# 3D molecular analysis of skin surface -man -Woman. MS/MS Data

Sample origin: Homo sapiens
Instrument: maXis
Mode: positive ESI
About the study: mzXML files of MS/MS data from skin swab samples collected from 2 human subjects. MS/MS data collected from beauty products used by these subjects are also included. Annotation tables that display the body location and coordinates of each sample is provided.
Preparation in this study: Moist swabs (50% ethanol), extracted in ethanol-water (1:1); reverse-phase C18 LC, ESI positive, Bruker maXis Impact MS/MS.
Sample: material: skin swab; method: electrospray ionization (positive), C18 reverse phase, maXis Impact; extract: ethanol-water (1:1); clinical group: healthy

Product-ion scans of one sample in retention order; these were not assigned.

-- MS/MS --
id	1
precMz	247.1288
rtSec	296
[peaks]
115.003,"0.24"
133.097,"0.13"
135.049,"0.15"
157.137,"0.19"
184.790,"0.19"
201.128,"0.11"
205.139,"0.16"
206.141,"0.21"
218.047,"0.06"
224.182,"0.11"
245.154,"0.12"
247.131,"1.00"

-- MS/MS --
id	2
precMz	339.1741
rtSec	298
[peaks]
123.075,"0.11"
167.116,"0.11"
189.045,"0.11"
209.147,"0.09"
257.932,"0.18"
262.184,"0.14"
266.316,"0.11"
281.066,"0.11"
282.269,"0.11"
284.094,"0.12"
287.034,"0.10"
293.180,"0.10"
302.855,"0.14"
304.090,"0.10"
319.197,"0.12"
337.103,"0.23"
337.188,"0.10"
339.178,"1.00"

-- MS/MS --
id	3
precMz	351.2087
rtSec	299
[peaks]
78.099,"0.26"
93.070,"0.23"
120.073,"0.31"
149.060,"0.33"
179.111,"0.27"
196.852,"0.27"
209.101,"0.19"
223.150,"0.52"
231.134,"0.27"
267.125,"0.21"
333.200,"0.22"
333.300,"0.21"
345.107,"0.21"
348.933,"0.33"
349.141,"0.31"
349.202,"1.00"
349.260,"0.24"
351.211,"0.99"

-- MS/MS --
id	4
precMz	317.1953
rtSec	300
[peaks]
93.071,"0.61"
97.061,"0.53"
101.061,"0.66"
129.058,"0.64"
149.057,"0.57"
171.136,"0.86"
205.133,"0.51"
251.146,"0.43"
274.169,"0.45"
275.059,"0.45"
279.184,"0.34"
280.193,"0.50"
281.173,"0.54"
282.165,"0.47"
287.793,"0.39"
299.186,"1.00"
302.256,"0.53"
315.125,"0.38"

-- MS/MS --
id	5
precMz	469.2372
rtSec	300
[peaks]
187.145,"0.64"
200.959,"0.94"
205.125,"0.69"
223.132,"0.64"
243.944,"0.70"
261.113,"0.77"
278.177,"0.61"
287.186,"0.81"
289.135,"0.61"
327.162,"0.66"
409.194,"0.62"
427.138,"0.75"
448.324,"0.64"
450.315,"0.69"
450.344,"0.62"
451.242,"0.84"
467.203,"0.70"
467.262,"1.00"

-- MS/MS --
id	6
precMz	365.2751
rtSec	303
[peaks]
126.052,"0.29"
129.064,"0.09"
146.076,"0.10"
172.147,"0.11"
190.072,"0.13"
217.847,"0.10"
235.097,"0.10"
235.133,"0.09"
239.161,"0.12"
258.097,"0.12"
262.202,"0.08"
265.070,"0.09"
303.166,"0.09"
311.175,"0.13"
329.119,"0.08"
352.794,"0.15"
363.221,"0.20"
365.275,"1.00"

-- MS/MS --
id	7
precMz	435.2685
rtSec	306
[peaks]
121.063,"0.14"
143.083,"0.21"
148.990,"0.15"
227.137,"0.19"
251.121,"0.14"
316.936,"0.17"
321.242,"0.13"
327.133,"0.13"
345.184,"0.15"
377.235,"0.18"
399.239,"0.17"
415.233,"0.18"
416.278,"0.14"
417.220,"0.15"
417.270,"0.14"
433.240,"0.24"
433.380,"0.18"
435.275,"1.00"

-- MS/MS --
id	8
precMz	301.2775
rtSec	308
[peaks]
93.056,"0.21"
95.089,"0.16"
107.968,"0.22"
143.066,"0.10"
199.134,"0.16"
210.117,"0.21"
217.093,"0.18"
226.776,"0.23"
240.229,"1.00"
241.235,"0.34"
245.076,"0.29"
245.170,"0.15"
261.106,"0.15"
273.065,"0.15"
282.232,"0.14"
299.167,"0.11"
299.244,"0.16"
301.279,"0.34"

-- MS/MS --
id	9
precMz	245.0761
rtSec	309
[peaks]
133.951,"0.17"
135.056,"0.32"
150.974,"0.19"
151.060,"0.15"
207.174,"0.33"
242.736,"0.18"
245.077,"1.00"

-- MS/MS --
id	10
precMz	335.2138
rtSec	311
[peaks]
116.971,"0.26"
149.832,"0.35"
150.059,"0.28"
179.141,"0.30"
214.048,"0.40"
229.848,"0.29"
239.125,"0.31"
247.087,"0.33"
267.100,"0.44"
277.173,"0.31"
291.153,"0.43"
294.088,"0.28"
298.270,"0.35"
316.290,"0.67"
332.374,"0.31"
333.158,"0.37"
333.212,"0.31"
335.217,"1.00"

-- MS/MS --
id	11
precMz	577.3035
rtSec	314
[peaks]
153.065,"0.25"
213.103,"0.26"
222.075,"0.25"
262.749,"0.25"
296.282,"0.23"
310.267,"0.40"
325.167,"0.28"
388.403,"0.25"
394.227,"0.28"
405.810,"0.26"
421.243,"0.28"
481.212,"0.25"
541.371,"0.27"
542.326,"0.30"
573.053,"0.28"
574.994,"0.25"
575.279,"0.45"
575.334,"1.00"

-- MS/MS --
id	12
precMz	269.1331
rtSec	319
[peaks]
118.996,"0.28"
153.045,"0.29"
156.113,"0.33"
208.149,"0.21"
213.073,"0.17"
224.233,"0.26"
229.220,"0.20"
233.160,"0.34"
237.999,"0.10"
244.064,"0.04"
249.118,"0.34"
251.161,"0.17"
254.246,"0.29"
267.154,"0.13"
269.132,"1.00"

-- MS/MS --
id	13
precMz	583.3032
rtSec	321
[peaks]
139.074,"0.18"
157.083,"0.22"
170.114,"0.21"
194.866,"0.22"
225.110,"0.22"
230.242,"0.24"
331.152,"0.19"
331.221,"0.18"
371.225,"0.19"
375.224,"0.17"
413.197,"0.19"
451.160,"0.20"
487.313,"0.18"
495.179,"0.17"
546.929,"0.20"
553.217,"0.18"
581.330,"0.30"
583.310,"1.00"

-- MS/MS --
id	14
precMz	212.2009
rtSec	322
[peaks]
105.033,"0.31"
128.069,"0.41"
155.016,"0.45"
166.099,"0.43"
170.148,"0.12"
194.197,"0.48"
195.105,"0.44"
195.133,"0.29"
210.181,"0.43"
212.201,"1.00"

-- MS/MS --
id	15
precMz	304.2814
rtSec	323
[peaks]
100.905,"0.16"
139.076,"0.13"
155.068,"0.20"
156.094,"0.16"
159.919,"0.22"
212.000,"0.16"
213.155,"0.13"
217.093,"0.16"
227.167,"0.18"
246.856,"0.22"
247.197,"0.16"
256.263,"0.14"
257.108,"0.21"
261.141,"0.20"
268.265,"0.42"
283.059,"0.13"
286.277,"0.32"
304.285,"1.00"

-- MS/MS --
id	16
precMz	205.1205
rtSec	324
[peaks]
123.841,"0.67"
133.100,"0.90"
135.048,"1.00"
138.066,"0.94"
170.873,"0.88"

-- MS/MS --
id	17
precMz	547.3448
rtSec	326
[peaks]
125.102,"0.35"
183.040,"0.32"
184.016,"0.28"
245.161,"0.31"
267.183,"0.27"
276.199,"0.29"
277.189,"0.32"
292.251,"0.37"
359.256,"0.39"
369.226,"0.27"
371.202,"0.32"
387.235,"1.00"
408.200,"0.31"
455.313,"0.29"
487.178,"0.32"
529.340,"0.40"
530.334,"0.28"
532.228,"0.31"

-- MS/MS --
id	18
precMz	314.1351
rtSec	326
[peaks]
117.067,"0.32"
123.117,"0.30"
123.153,"0.27"
133.107,"0.35"
143.069,"0.31"
149.059,"0.35"
219.036,"0.37"
239.232,"0.29"
245.070,"0.33"
254.251,"0.50"
255.254,"0.32"
270.703,"0.37"
277.140,"0.29"
280.265,"0.33"
285.196,"0.40"
297.205,"0.30"
312.181,"0.29"
314.136,"1.00"

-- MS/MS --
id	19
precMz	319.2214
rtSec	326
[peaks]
146.120,"0.28"
173.870,"0.34"
193.017,"0.41"
234.923,"0.36"
235.235,"0.29"
237.275,"0.16"
258.146,"0.35"
280.186,"0.43"
281.183,"0.31"
281.268,"0.55"
303.157,"0.10"
304.750,"0.40"
317.167,"0.75"
317.293,"1.00"
319.220,"0.37"

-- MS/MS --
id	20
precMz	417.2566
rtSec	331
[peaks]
101.096,"0.43"
181.090,"0.35"
203.100,"0.34"
205.082,"0.34"
238.057,"0.38"
262.101,"0.39"
303.160,"0.31"
309.209,"0.37"
315.160,"0.34"
317.191,"0.52"
341.077,"0.42"
349.070,"0.31"
361.207,"0.34"
370.182,"0.36"
414.096,"0.34"
415.214,"0.36"
415.283,"0.38"
417.257,"1.00"

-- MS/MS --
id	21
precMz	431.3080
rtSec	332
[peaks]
102.056,"0.39"
131.082,"0.45"
161.997,"0.41"
162.129,"0.45"
199.059,"0.46"
227.140,"0.39"
254.248,"1.00"
255.089,"0.32"
256.249,"0.36"
273.145,"0.38"
283.019,"0.45"
298.277,"0.82"
299.292,"0.34"
357.191,"0.37"
377.189,"0.34"
416.234,"0.32"
429.370,"0.33"
431.310,"0.58"

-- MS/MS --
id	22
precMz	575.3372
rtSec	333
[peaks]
120.085,"0.21"
125.097,"0.19"
227.126,"0.94"
245.143,"0.26"
263.161,"0.19"
278.819,"0.19"
319.831,"0.21"
337.105,"0.35"
369.232,"0.52"
375.159,"0.20"
387.240,"1.00"
397.223,"0.21"
415.231,"0.82"
416.248,"0.29"
539.321,"0.40"
540.332,"0.19"
557.338,"0.79"
558.333,"0.20"

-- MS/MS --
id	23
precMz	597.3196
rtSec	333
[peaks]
119.088,"0.13"
183.108,"0.08"
227.134,"0.09"
243.078,"0.08"
257.102,"0.10"
259.187,"0.08"
267.191,"0.10"
313.224,"0.08"
333.199,"0.08"
337.103,"0.11"
482.371,"0.08"
534.348,"0.08"
556.270,"0.12"
579.218,"0.08"
583.311,"0.09"
595.339,"0.22"
595.435,"0.10"
597.328,"1.00"

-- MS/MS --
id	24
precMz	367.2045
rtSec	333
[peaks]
147.082,"0.17"
193.887,"0.05"
208.164,"0.17"
232.108,"0.13"
243.094,"0.14"
263.156,"0.12"
266.245,"0.15"
277.211,"0.14"
325.380,"0.34"
327.188,"0.23"
351.198,"0.18"
357.963,"0.18"
364.922,"0.21"
365.140,"1.00"
365.222,"0.08"
365.260,"0.14"

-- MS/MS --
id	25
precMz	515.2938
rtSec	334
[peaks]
132.105,"0.65"
151.077,"0.76"
169.125,"1.00"
187.143,"0.80"
228.263,"0.80"
245.230,"0.67"
251.131,"0.80"
261.107,"0.70"
275.162,"0.74"
309.172,"0.74"
311.117,"0.70"
333.188,"0.65"
459.272,"0.65"
487.789,"0.93"
494.321,"0.74"
494.777,"0.89"
500.719,"0.74"
513.353,"0.81"

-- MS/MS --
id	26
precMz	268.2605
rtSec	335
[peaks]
109.100,"0.10"
115.022,"0.14"
144.949,"0.10"
155.965,"0.11"
157.972,"0.08"
161.178,"0.14"
168.186,"0.08"
170.931,"0.20"
171.069,"0.15"
197.025,"0.13"
201.061,"0.16"
207.842,"0.11"
223.209,"0.15"
225.140,"0.10"
231.138,"0.12"
238.249,"0.12"
241.213,"0.10"
268.262,"1.00"

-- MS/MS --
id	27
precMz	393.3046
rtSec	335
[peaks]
95.087,"0.13"
107.093,"0.16"
123.040,"0.16"
123.124,"0.17"
126.050,"0.17"
139.083,"0.12"
213.929,"0.14"
258.885,"0.13"
268.270,"0.27"
269.261,"0.13"
355.290,"0.15"
359.255,"0.15"
364.282,"0.13"
373.111,"0.13"
374.215,"0.20"
391.210,"0.13"
391.244,"0.15"
393.308,"1.00"

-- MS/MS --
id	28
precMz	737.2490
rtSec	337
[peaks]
105.963,"0.56"
125.989,"0.53"
131.050,"0.66"
134.137,"0.43"
149.060,"0.45"
207.136,"0.46"
245.082,"0.68"
372.318,"0.43"
379.209,"0.51"
437.188,"0.88"
438.189,"1.00"
445.151,"0.54"
458.098,"0.44"
532.236,"0.45"
623.323,"0.53"
668.565,"0.52"
679.218,"0.44"
733.429,"0.49"

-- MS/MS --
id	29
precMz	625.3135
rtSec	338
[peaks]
107.088,"0.07"
125.095,"0.09"
151.113,"0.07"
155.135,"0.12"
195.152,"0.07"
216.097,"0.08"
230.140,"0.08"
251.120,"0.08"
347.158,"0.07"
426.705,"0.07"
437.190,"0.07"
437.223,"0.08"
453.043,"0.07"
465.687,"0.09"
610.918,"0.09"
622.856,"0.14"
623.264,"0.08"
625.319,"1.00"

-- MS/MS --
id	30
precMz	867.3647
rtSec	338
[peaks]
88.015,"0.12"
147.981,"0.12"
195.033,"0.12"
287.783,"0.14"
315.153,"0.12"
329.177,"0.12"
393.172,"0.13"
410.055,"0.13"
411.068,"0.14"
438.194,"0.13"
447.169,"0.12"
452.916,"0.12"
453.166,"1.00"
454.168,"0.40"
455.350,"0.14"
471.287,"0.12"
477.225,"0.12"
832.489,"0.12"

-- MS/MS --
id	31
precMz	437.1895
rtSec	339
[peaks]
107.093,"0.05"
125.060,"0.05"
135.059,"0.06"
155.101,"0.06"
187.115,"0.05"
207.025,"0.06"
217.202,"0.05"
283.250,"0.07"
298.101,"0.05"
300.157,"0.05"
344.124,"0.06"
357.161,"0.05"
389.158,"0.06"
401.249,"0.05"
431.171,"0.05"
435.260,"0.16"
435.290,"0.05"
437.193,"1.00"

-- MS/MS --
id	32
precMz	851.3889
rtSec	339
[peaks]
247.936,"0.15"
329.326,"0.13"
361.208,"0.13"
384.031,"0.12"
406.240,"0.11"
413.157,"0.15"
433.263,"0.28"
437.193,"1.00"
438.186,"0.37"
487.301,"0.13"
511.342,"0.14"
512.338,"0.12"
706.816,"0.14"
804.081,"0.19"
807.996,"0.12"
820.469,"0.17"
826.478,"0.14"
849.431,"0.12"

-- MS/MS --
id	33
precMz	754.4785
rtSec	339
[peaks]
113.058,"0.11"
304.132,"0.11"
339.220,"0.12"
343.095,"0.13"
366.154,"0.11"
383.290,"0.11"
393.181,"0.11"
407.111,"0.11"
410.221,"0.13"
437.194,"1.00"
437.255,"0.13"
438.198,"0.63"
439.207,"0.23"
441.264,"0.12"
487.797,"0.12"
509.166,"0.12"
557.867,"0.11"
676.293,"0.11"

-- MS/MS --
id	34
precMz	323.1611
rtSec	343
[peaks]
107.050,"0.27"
128.062,"0.22"
135.075,"0.15"
176.084,"0.36"
177.088,"0.30"
186.101,"0.17"
201.094,"0.16"
203.101,"0.27"
225.030,"0.18"
235.071,"0.15"
245.759,"0.20"
269.130,"0.16"
276.130,"0.16"
285.276,"0.19"
292.145,"0.16"
310.927,"0.19"
321.111,"1.00"
321.206,"0.42"

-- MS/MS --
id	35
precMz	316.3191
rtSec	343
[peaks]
106.088,"0.16"
120.147,"0.10"
133.063,"0.10"
139.076,"0.10"
149.051,"0.08"
169.103,"0.07"
190.059,"0.06"
241.083,"0.10"
246.268,"0.10"
269.251,"0.09"
281.206,"0.11"
292.311,"0.10"
296.279,"0.07"
300.287,"0.10"
300.315,"0.09"
301.817,"0.13"
314.189,"0.06"
316.322,"1.00"

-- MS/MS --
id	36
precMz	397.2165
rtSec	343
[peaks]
141.076,"0.31"
174.075,"0.43"
193.125,"0.31"
199.109,"0.29"
199.953,"0.39"
249.181,"0.31"
261.109,"0.25"
285.828,"0.30"
291.095,"0.28"
299.264,"0.25"
310.208,"0.31"
311.134,"0.31"
315.149,"0.26"
323.912,"0.38"
339.168,"0.26"
360.241,"0.29"
386.206,"0.33"
397.222,"1.00"

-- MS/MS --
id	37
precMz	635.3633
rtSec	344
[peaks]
226.879,"0.46"
245.145,"0.46"
283.112,"0.47"
289.098,"0.46"
321.105,"0.69"
337.206,"0.53"
351.182,"0.49"
354.154,"0.49"
366.304,"1.00"
393.255,"0.51"
428.220,"0.49"
589.397,"0.73"
593.181,"0.62"
605.661,"0.51"
615.117,"0.47"
630.345,"0.58"
633.295,"0.51"
633.349,"0.63"

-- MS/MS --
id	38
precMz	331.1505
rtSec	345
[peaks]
120.958,"0.27"
148.986,"1.00"
152.067,"0.36"
154.123,"0.26"
182.948,"0.26"
189.113,"0.36"
259.100,"0.38"
259.879,"0.34"
268.261,"0.65"
269.257,"0.36"
291.135,"0.37"
294.292,"0.30"
299.233,"0.33"
314.210,"0.34"
329.174,"0.26"
329.235,"0.25"
329.325,"0.34"
331.146,"0.28"

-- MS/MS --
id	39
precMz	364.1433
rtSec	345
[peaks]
96.052,"0.55"
123.042,"0.62"
136.892,"0.63"
161.097,"0.66"
181.120,"0.61"
185.043,"0.77"
197.117,"0.59"
263.249,"0.58"
271.125,"0.79"
305.117,"1.00"
309.122,"0.62"
322.055,"0.55"
322.674,"0.56"
323.112,"0.56"
341.134,"0.65"
349.230,"0.75"
359.142,"0.65"
362.313,"0.58"

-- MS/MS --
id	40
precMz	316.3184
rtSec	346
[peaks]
75.984,"0.25"
95.089,"0.27"
106.086,"0.34"
136.113,"0.28"
141.161,"0.24"
149.060,"0.32"
149.080,"0.27"
156.156,"0.33"
160.173,"0.30"
179.151,"0.28"
181.155,"0.25"
200.136,"0.27"
201.077,"0.19"
233.227,"0.25"
237.189,"0.25"
291.230,"0.33"
296.283,"0.26"
316.319,"1.00"

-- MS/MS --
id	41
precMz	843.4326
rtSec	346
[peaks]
134.107,"0.10"
142.938,"0.18"
241.107,"0.10"
246.950,"0.10"
291.163,"0.10"
300.125,"0.09"
311.123,"1.00"
312.125,"0.20"
313.123,"0.15"
313.133,"0.09"
329.134,"0.19"
399.270,"0.08"
537.258,"0.09"
537.341,"0.10"
553.348,"0.08"
623.801,"0.10"
841.410,"0.09"
841.461,"0.12"

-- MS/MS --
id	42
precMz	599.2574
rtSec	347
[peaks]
147.120,"0.19"
167.103,"0.21"
286.185,"0.18"
303.126,"0.25"
305.845,"0.16"
311.128,"0.40"
312.139,"0.18"
313.121,"0.19"
325.260,"0.17"
369.237,"0.17"
374.750,"0.21"
409.234,"0.16"
568.821,"0.17"
580.976,"0.16"
595.273,"0.19"
597.231,"0.18"
597.329,"0.16"
599.263,"1.00"

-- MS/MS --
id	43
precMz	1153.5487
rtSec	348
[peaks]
142.876,"0.21"
278.848,"0.19"
296.848,"0.16"
309.945,"0.19"
311.085,"0.16"
311.125,"1.00"
312.140,"0.18"
313.127,"0.20"
469.177,"0.15"
581.307,"0.15"
588.981,"0.20"
599.235,"0.15"
601.267,"0.15"
619.340,"0.15"
883.361,"0.16"
887.400,"0.34"
888.383,"0.22"
889.345,"0.17"

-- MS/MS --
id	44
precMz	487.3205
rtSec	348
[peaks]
109.067,"0.30"
131.107,"0.31"
133.095,"0.41"
184.092,"0.44"
189.163,"0.37"
214.165,"0.48"
238.134,"0.29"
261.190,"0.40"
279.214,"0.32"
304.197,"0.30"
351.238,"0.32"
356.277,"0.36"
357.202,"0.34"
432.196,"0.42"
443.201,"0.32"
475.779,"0.34"
485.289,"0.69"
487.328,"1.00"

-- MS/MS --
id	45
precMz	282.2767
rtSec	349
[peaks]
109.148,"0.23"
123.078,"0.16"
124.122,"0.16"
126.133,"0.20"
133.944,"0.16"
135.110,"0.17"
195.105,"0.18"
201.156,"0.15"
226.783,"0.19"
227.131,"0.22"
231.864,"0.16"
240.209,"0.18"
258.066,"0.18"
263.197,"0.25"
265.018,"0.19"
266.274,"0.18"
280.233,"0.15"
282.278,"1.00"

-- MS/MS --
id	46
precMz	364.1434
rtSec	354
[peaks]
143.843,"0.81"
188.818,"0.89"
190.083,"0.77"
193.111,"0.89"
199.163,"0.77"
236.249,"0.83"
245.161,"0.85"
262.085,"0.85"
293.173,"0.89"
305.100,"0.87"
320.215,"0.77"
321.142,"0.83"
339.168,"0.79"
341.136,"0.89"
342.177,"0.85"
348.264,"1.00"
361.230,"0.77"
364.140,"0.77"

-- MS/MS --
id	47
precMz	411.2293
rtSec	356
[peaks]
93.100,"0.09"
105.071,"0.08"
263.782,"0.07"
301.178,"0.09"
302.174,"0.09"
306.946,"0.10"
323.246,"0.06"
337.110,"0.07"
351.306,"0.07"
351.720,"0.07"
355.069,"0.07"
373.255,"0.07"
377.096,"0.07"
389.196,"0.07"
406.445,"0.07"
409.196,"0.07"
409.256,"0.07"
411.234,"1.00"

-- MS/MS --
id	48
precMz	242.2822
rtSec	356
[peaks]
138.926,"0.13"
180.213,"0.14"
226.181,"0.13"
242.283,"1.00"

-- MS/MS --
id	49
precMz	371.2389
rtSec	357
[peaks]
97.102,"0.20"
157.084,"0.26"
175.088,"0.23"
182.002,"0.16"
191.042,"0.17"
199.953,"0.23"
255.229,"0.21"
258.286,"0.26"
308.293,"0.20"
332.301,"0.21"
335.228,"0.20"
341.283,"0.25"
354.348,"0.16"
355.248,"0.16"
369.122,"0.18"
369.260,"0.17"
369.291,"0.19"
371.241,"1.00"

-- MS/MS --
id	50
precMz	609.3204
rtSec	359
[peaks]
194.083,"0.15"
241.138,"0.18"
271.076,"0.16"
291.203,"0.15"
332.189,"0.19"
337.100,"0.41"
345.221,"0.17"
367.285,"0.16"
399.226,"0.19"
413.331,"0.17"
441.706,"0.18"
606.184,"0.17"
606.376,"0.16"
606.410,"0.19"
607.349,"0.26"
607.361,"0.16"
607.401,"0.35"
609.317,"1.00"

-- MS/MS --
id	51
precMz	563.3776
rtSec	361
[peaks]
149.056,"0.27"
311.124,"0.27"
337.152,"0.25"
345.210,"0.28"
347.228,"0.25"
352.182,"0.34"
355.222,"0.31"
361.211,"0.34"
379.294,"0.27"
405.169,"0.32"
409.673,"0.38"
425.116,"0.25"
466.955,"0.30"
475.310,"0.36"
500.682,"0.26"
547.293,"0.28"
560.319,"0.25"
561.342,"1.00"

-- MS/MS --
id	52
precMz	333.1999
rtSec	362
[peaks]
133.107,"0.35"
149.059,"0.31"
167.863,"0.46"
173.126,"0.30"
201.066,"0.32"
202.106,"0.41"
221.070,"0.36"
223.102,"0.35"
261.103,"0.30"
274.960,"0.61"
290.110,"0.46"
293.183,"0.30"
297.081,"0.35"
313.184,"0.47"
313.293,"0.40"
320.169,"0.44"
331.329,"0.36"
333.199,"1.00"

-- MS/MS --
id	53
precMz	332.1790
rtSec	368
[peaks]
95.081,"0.53"
149.068,"0.40"
157.043,"0.47"
167.024,"0.43"
176.108,"0.57"
194.116,"1.00"
212.232,"0.48"
218.085,"0.48"
239.232,"0.49"
263.126,"0.39"
291.207,"0.51"
294.261,"0.54"
314.962,"0.40"
315.184,"0.45"
324.241,"0.43"
328.286,"0.45"
329.325,"0.26"
330.164,"0.36"

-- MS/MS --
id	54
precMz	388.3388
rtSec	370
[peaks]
103.936,"0.12"
106.051,"0.10"
133.169,"0.09"
149.019,"0.10"
163.088,"0.10"
181.149,"0.10"
224.144,"0.09"
238.767,"0.11"
243.170,"0.15"
255.161,"0.10"
269.246,"0.42"
270.249,"0.26"
290.738,"0.13"
345.236,"0.09"
349.170,"0.10"
364.153,"0.09"
368.174,"0.10"
388.342,"1.00"

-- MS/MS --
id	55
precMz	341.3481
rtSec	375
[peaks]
75.034,"0.16"
91.062,"0.27"
105.035,"0.15"
109.106,"0.22"
128.983,"0.17"
129.069,"0.16"
149.024,"0.15"
163.076,"0.46"
277.215,"0.18"
296.361,"0.19"
309.255,"0.17"
321.167,"0.15"
322.956,"0.15"
339.117,"0.18"
339.165,"0.18"
339.219,"0.20"
339.251,"0.41"
341.350,"1.00"

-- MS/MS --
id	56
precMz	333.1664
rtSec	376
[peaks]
131.105,"0.31"
151.086,"0.25"
212.246,"0.36"
253.212,"1.00"
291.186,"0.23"
310.176,"0.04"
313.186,"0.34"
315.177,"0.26"
328.946,"0.09"
331.155,"0.39"
331.188,"0.34"
331.224,"0.17"

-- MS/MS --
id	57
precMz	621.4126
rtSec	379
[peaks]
116.064,"0.17"
197.053,"0.17"
287.125,"0.17"
311.232,"0.23"
312.181,"0.18"
318.241,"0.19"
333.808,"0.16"
334.219,"0.17"
337.696,"0.16"
352.249,"0.17"
357.171,"0.21"
437.258,"0.16"
507.218,"0.16"
528.171,"0.16"
600.411,"0.17"
619.351,"0.23"
619.391,"0.21"
621.413,"1.00"

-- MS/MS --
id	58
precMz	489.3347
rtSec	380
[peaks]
105.063,"0.09"
154.135,"0.11"
162.139,"0.09"
217.231,"0.09"
291.271,"0.11"
313.008,"0.10"
321.274,"0.09"
337.210,"0.09"
347.221,"0.09"
356.048,"0.11"
400.762,"0.11"
402.162,"0.13"
424.168,"0.10"
469.195,"0.11"
486.286,"0.11"
487.296,"0.10"
487.397,"0.10"
489.338,"1.00"

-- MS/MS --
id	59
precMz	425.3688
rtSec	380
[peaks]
109.104,"0.23"
175.146,"0.26"
177.105,"0.21"
185.187,"0.22"
270.212,"0.22"
283.150,"0.25"
307.256,"0.25"
308.294,"0.27"
308.316,"0.29"
322.308,"1.00"
323.313,"0.61"
357.153,"0.21"
384.175,"0.25"
387.772,"0.26"
418.681,"0.20"
423.273,"0.33"
423.298,"0.20"
425.373,"0.26"

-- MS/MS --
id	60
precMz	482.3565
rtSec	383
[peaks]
104.108,"0.27"
113.970,"0.27"
125.002,"0.28"
134.108,"0.27"
155.056,"0.36"
184.075,"0.47"
234.006,"0.34"
241.253,"0.26"
261.219,"0.31"
291.203,"0.26"
392.210,"0.27"
400.209,"0.29"
442.204,"0.26"
464.018,"0.26"
464.339,"0.26"
466.198,"0.25"
480.113,"0.36"
482.360,"1.00"

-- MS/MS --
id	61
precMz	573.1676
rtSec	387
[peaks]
113.096,"0.07"
121.065,"0.07"
125.099,"0.09"
149.024,"0.08"
201.111,"0.08"
276.142,"0.08"
296.155,"0.08"
296.775,"0.10"
297.035,"0.08"
305.211,"0.07"
348.226,"0.07"
399.161,"0.07"
419.153,"0.07"
470.185,"0.10"
514.315,"0.07"
544.756,"0.08"
559.389,"0.07"
573.171,"1.00"

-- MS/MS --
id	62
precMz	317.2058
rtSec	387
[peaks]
105.032,"0.06"
125.128,"0.15"
149.059,"0.24"
149.921,"0.05"
152.199,"0.16"
279.150,"0.09"
293.244,"0.07"
293.275,"0.10"
313.085,"0.09"
314.848,"0.05"
315.049,"0.09"
315.240,"0.15"
317.208,"1.00"

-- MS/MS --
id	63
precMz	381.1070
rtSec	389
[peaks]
99.081,"0.22"
186.011,"0.35"
221.967,"0.19"
311.182,"0.28"
322.298,"0.22"
349.211,"0.23"
351.666,"0.33"
364.118,"0.30"
379.142,"0.30"
379.177,"0.22"
379.228,"0.21"
379.253,"0.50"
381.109,"1.00"

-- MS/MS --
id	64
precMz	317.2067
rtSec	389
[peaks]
105.033,"0.44"
117.000,"0.24"
149.058,"0.32"
212.194,"0.24"
275.131,"0.24"
317.208,"1.00"

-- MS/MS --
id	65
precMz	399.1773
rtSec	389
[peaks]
143.011,"0.12"
144.934,"0.12"
163.074,"0.26"
205.975,"0.17"
269.253,"0.10"
269.286,"0.10"
283.262,"0.54"
283.302,"0.11"
285.057,"0.10"
295.149,"0.10"
296.296,"0.14"
319.883,"0.12"
330.167,"0.18"
331.206,"0.10"
361.264,"0.12"
397.251,"0.11"
397.283,"0.12"
399.176,"1.00"

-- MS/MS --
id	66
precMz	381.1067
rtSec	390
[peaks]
105.030,"0.16"
191.141,"0.11"
233.990,"0.17"
255.212,"0.21"
269.169,"0.15"
275.871,"0.07"
290.195,"0.12"
322.316,"0.13"
323.324,"0.09"
324.266,"0.11"
330.066,"0.12"
340.996,"0.13"
341.190,"0.13"
365.122,"0.12"
365.213,"0.14"
379.205,"0.12"
379.248,"0.18"
381.108,"1.00"

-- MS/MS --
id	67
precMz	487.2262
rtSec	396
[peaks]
131.027,"0.07"
142.940,"0.08"
153.084,"0.05"
164.094,"0.06"
227.211,"0.07"
240.980,"0.05"
366.154,"0.07"
367.273,"0.06"
384.170,"0.07"
401.166,"0.06"
401.216,"0.06"
408.279,"0.06"
419.178,"0.13"
420.152,"0.06"
442.183,"0.09"
452.361,"0.06"
469.331,"0.06"
487.230,"1.00"

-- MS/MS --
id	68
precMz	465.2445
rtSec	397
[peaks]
168.126,"0.09"
191.040,"0.11"
349.130,"0.10"
365.141,"0.10"
372.184,"0.11"
383.138,"0.11"
385.292,"1.00"
386.294,"0.47"
388.313,"0.12"
405.245,"0.09"
424.184,"0.09"
436.011,"0.09"
439.133,"0.12"
440.218,"0.09"
441.163,"0.09"
444.799,"0.12"
445.282,"0.09"
463.173,"0.09"

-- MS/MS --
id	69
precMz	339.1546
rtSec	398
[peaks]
95.093,"0.12"
100.088,"0.15"
106.996,"0.12"
132.091,"0.11"
142.937,"0.10"
160.950,"0.10"
165.131,"0.13"
199.086,"0.13"
207.131,"0.12"
221.118,"0.12"
227.148,"0.14"
264.150,"0.12"
317.694,"0.12"
324.329,"0.21"
335.020,"0.14"
337.093,"0.26"
337.097,"0.13"
339.156,"1.00"

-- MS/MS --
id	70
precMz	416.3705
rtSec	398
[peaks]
109.027,"0.14"
117.091,"0.12"
136.924,"0.17"
154.940,"0.17"
175.037,"0.13"
228.211,"0.13"
234.158,"0.13"
297.278,"0.35"
299.253,"0.13"
302.138,"0.18"
321.245,"0.13"
333.133,"0.14"
334.132,"0.13"
369.157,"0.19"
392.209,"0.15"
395.702,"0.14"
414.372,"0.14"
416.372,"1.00"

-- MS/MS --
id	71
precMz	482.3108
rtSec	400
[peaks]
141.163,"0.37"
147.123,"0.36"
155.111,"0.34"
157.105,"0.27"
159.052,"0.31"
183.169,"0.37"
191.037,"0.33"
244.080,"0.27"
247.168,"0.34"
283.255,"0.34"
295.227,"0.34"
340.159,"0.40"
350.843,"0.30"
368.194,"0.31"
389.130,"0.44"
441.163,"0.28"
461.299,"0.34"
482.314,"1.00"

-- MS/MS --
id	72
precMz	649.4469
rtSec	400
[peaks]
106.141,"0.10"
163.106,"0.10"
184.079,"0.10"
197.131,"0.12"
205.864,"0.10"
231.131,"0.10"
259.173,"0.12"
337.100,"0.15"
339.154,"0.10"
352.231,"0.10"
365.143,"0.15"
401.173,"0.09"
524.810,"0.13"
547.348,"0.10"
603.028,"0.11"
617.340,"0.10"
636.346,"0.11"
649.449,"1.00"

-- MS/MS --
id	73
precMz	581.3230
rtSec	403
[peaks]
161.094,"0.10"
229.101,"0.10"
234.112,"0.11"
255.228,"0.10"
301.140,"0.21"
302.796,"0.10"
306.137,"0.11"
335.221,"0.12"
349.115,"0.10"
355.357,"0.11"
424.779,"0.13"
523.347,"0.10"
558.661,"0.11"
577.694,"0.14"
578.276,"0.22"
578.336,"0.10"
579.320,"0.19"
581.324,"1.00"

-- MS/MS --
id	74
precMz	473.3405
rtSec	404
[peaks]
193.122,"0.10"
215.179,"0.11"
246.127,"0.09"
246.234,"0.10"
273.263,"0.09"
292.223,"0.09"
303.201,"0.08"
339.274,"0.09"
361.207,"0.12"
381.320,"0.13"
384.307,"0.10"
399.746,"0.12"
453.343,"0.09"
455.346,"0.09"
470.341,"0.09"
471.300,"0.09"
471.349,"0.09"
473.342,"1.00"
